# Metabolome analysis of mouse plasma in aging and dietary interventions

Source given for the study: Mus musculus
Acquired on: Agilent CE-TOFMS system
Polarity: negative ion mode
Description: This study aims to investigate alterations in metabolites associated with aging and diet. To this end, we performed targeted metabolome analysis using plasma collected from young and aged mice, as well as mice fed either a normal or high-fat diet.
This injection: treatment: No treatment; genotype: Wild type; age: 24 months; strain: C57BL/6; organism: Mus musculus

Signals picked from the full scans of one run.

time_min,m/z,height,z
0.94,121.740,1.5e3,-
0.94,121.958,1.3e3,-
0.96,58.937,4.7e3,-
0.96,60.717,3.0e3,-
0.97,119.732,1.0e4,-
0.97,120.740,3.3e3,-
0.97,118.147,1.9e3,-
0.97,61.792,1.4e3,-
0.99,106.025,2.3e3,-
1.00,121.534,1.8e3,-
1.00,121.618,1.7e3,-
1.01,58.807,4.0e3,-
1.01,118.254,2.1e3,-
1.01,118.641,1.7e3,-
1.02,124.036,3.7e3,-
1.02,58.642,3.7e3,-
1.02,61.089,3.1e3,-
1.02,61.436,1.8e3,-
1.03,60.166,6.7e3,-
1.03,58.941,4.5e3,-
1.03,61.290,2.0e3,-
1.03,121.355,1.9e3,-
1.05,60.184,6.5e3,-
1.05,60.754,2.9e3,-
1.05,121.143,2.7e3,-
1.05,61.454,1.8e3,-
1.06,59.954,7.4e3,-
1.06,118.204,2.1e3,-
1.06,61.938,1.4e3,-
1.07,60.808,2.8e3,-
1.09,120.172,7.1e3,-
1.09,119.936,6.7e3,-
1.10,92.436,2.3e3,-
1.11,92.133,1.0e4,-
1.12,92.470,2.1e3,-
1.12,77.022,1.4e3,-
1.13,60.650,3.2e3,-
1.14,58.972,4.3e3,-
1.14,60.686,3.1e3,-
1.14,121.368,1.9e3,-
1.15,118.324,2.1e3,-
1.15,94.991,1.7e3,-
1.16,60.116,8.8e3,-
1.16,60.347,4.9e3,-
1.16,60.908,2.5e3,-
1.16,118.926,1.6e3,-
1.18,122.041,2.6e3,-
1.18,106.025,2.3e3,-
1.18,61.281,2.0e3,-
1.18,118.116,1.9e3,-
1.18,121.432,1.8e3,-
1.19,61.263,2.1e3,-
1.20,682.022,1.5e3,-
1.21,92.279,3.7e3,-
1.22,119.879,8.0e3,-
1.22,62.026,2.6e3,-
1.23,60.166,6.9e3,-
1.23,124.040,3.5e3,-
1.24,92.346,3.1e3,-
1.24,106.021,2.0e3,-
1.25,118.002,1.9e3,-
1.25,61.673,1.5e3,-
1.29,58.678,4.0e3,-
1.31,120.453,4.2e3,-
1.31,123.993,2.2e3,-
1.32,60.527,3.8e3,-
1.32,60.731,3.0e3,-
1.32,194.988,2.6e3,-
1.32,682.024,1.5e3,-
1.33,122.040,2.6e3,-
1.34,61.094,3.2e3,-
1.34,92.414,2.5e3,-
1.35,59.954,7.2e3,-
1.35,118.349,1.9e3,-
1.36,92.161,9.3e3,-
1.36,58.972,4.2e3,-
1.36,61.847,1.4e3,-
1.38,61.719,1.4e3,-
1.39,59.931,7.4e3,-
1.40,58.941,4.6e3,-
1.41,60.799,2.7e3,-
1.41,61.952,1.4e3,-
1.43,58.597,3.5e3,-
1.43,194.984,2.9e3,-
1.43,61.336,2.0e3,-
1.43,72.994,1.5e3,-
1.44,118.356,1.9e3,-
1.44,118.173,1.9e3,-
1.45,60.954,2.4e3,-
1.46,124.036,3.4e3,-
1.48,92.224,4.0e3,-
1.48,92.257,3.8e3,-
1.49,59.814,9.3e3,-
1.51,118.723,1.6e3,-
1.52,60.351,4.9e3,-
1.53,119.771,9.4e3,-
1.54,77.999,4.5e3,-
1.54,58.758,3.9e3,-
1.54,61.117,2.7e3,-
1.54,123.993,2.3e3,-
1.55,92.526,2.0e3,-
1.56,58.758,3.9e3,-
1.56,61.094,3.0e3,-
1.56,61.573,1.7e3,-
1.56,65.998,1.5e3,-
1.58,60.401,4.6e3,-
1.58,120.741,2.8e3,-
1.58,121.182,2.3e3,-
1.58,58.483,1.8e3,-
1.58,121.662,1.6e3,-
1.60,120.562,3.6e3,-
1.60,92.447,2.3e3,-
1.60,118.204,2.0e3,-
1.60,61.509,1.6e3,-
1.61,118.072,1.8e3,-
1.62,59.842,8.6e3,-
1.62,120.173,7.4e3,-
1.62,120.984,2.4e3,-
1.62,94.992,1.6e3,-
1.62,89.024,1.4e3,-
1.64,60.464,4.1e3,-
1.65,60.337,5.0e3,-
1.65,120.510,3.8e3,-
1.66,194.989,2.7e3,-
1.68,121.330,2.0e3,-
1.69,59.823,9.4e3,-
1.69,682.025,1.5e3,-
1.70,58.505,2.4e3,-
1.71,60.555,3.7e3,-
1.71,58.624,3.6e3,-
1.72,121.406,1.8e3,-
1.73,120.996,2.3e3,-
1.74,60.441,4.2e3,-
1.74,124.039,3.7e3,-
1.74,61.199,2.2e3,-
1.74,118.546,1.9e3,-
1.74,118.983,1.6e3,-
1.74,61.536,1.6e3,-
1.74,61.600,1.6e3,-
1.75,60.184,6.8e3,-
1.75,58.691,4.0e3,-
1.75,121.137,2.7e3,-
1.75,61.349,1.9e3,-
1.77,92.313,3.4e3,-
1.78,120.274,5.0e3,-
1.78,60.763,2.9e3,-
1.78,294.982,1.9e3,-
1.78,121.509,1.7e3,-
1.79,121.444,1.9e3,-
1.79,121.778,1.5e3,-
1.79,61.751,1.4e3,-
1.80,61.495,1.7e3,-
1.82,58.558,2.8e3,-
1.82,61.454,1.9e3,-
1.82,72.993,1.5e3,-
1.82,62.066,1.4e3,-
1.83,118.514,1.7e3,-
1.84,65.998,1.4e3,-
1.84,61.792,1.4e3,-
1.85,60.121,9.1e3,-
1.85,92.492,2.0e3,-
1.85,123.993,1.9e3,-
1.85,118.047,1.8e3,-
1.85,118.629,1.7e3,-
1.87,60.432,4.3e3,-
1.87,106.021,1.9e3,-
1.87,92.526,1.9e3,-
1.87,61.463,1.9e3,-
1.87,61.737,1.4e3,-
1.88,344.977,1.4e3,-
1.89,60.963,2.4e3,-
1.89,118.933,1.7e3,-
1.89,121.708,1.5e3,-
1.90,120.869,2.6e3,-
1.90,61.628,1.7e3,-
1.91,194.984,2.8e3,-
1.91,62.033,2.4e3,-
1.92,60.654,3.2e3,-
1.93,120.173,7.3e3,-
1.93,118.148,1.9e3,-
1.93,61.559,1.6e3,-
1.94,124.036,3.4e3,-
1.94,121.227,2.2e3,-
1.94,61.363,1.8e3,-
1.94,118.704,1.7e3,-
1.97,92.190,4.6e3,-
1.97,118.984,1.7e3,-
1.99,58.941,4.5e3,-
1.99,61.536,1.6e3,-
2.00,120.997,2.3e3,-
2.02,92.560,1.8e3,-
2.03,60.116,8.8e3,-
2.03,62.024,2.4e3,-
2.04,118.964,1.7e3,-
2.05,121.650,1.5e3,-
2.09,118.806,1.9e3,-
2.09,61.719,1.5e3,-
2.10,59.895,8.3e3,-
2.10,61.559,1.8e3,-
2.11,60.297,5.1e3,-
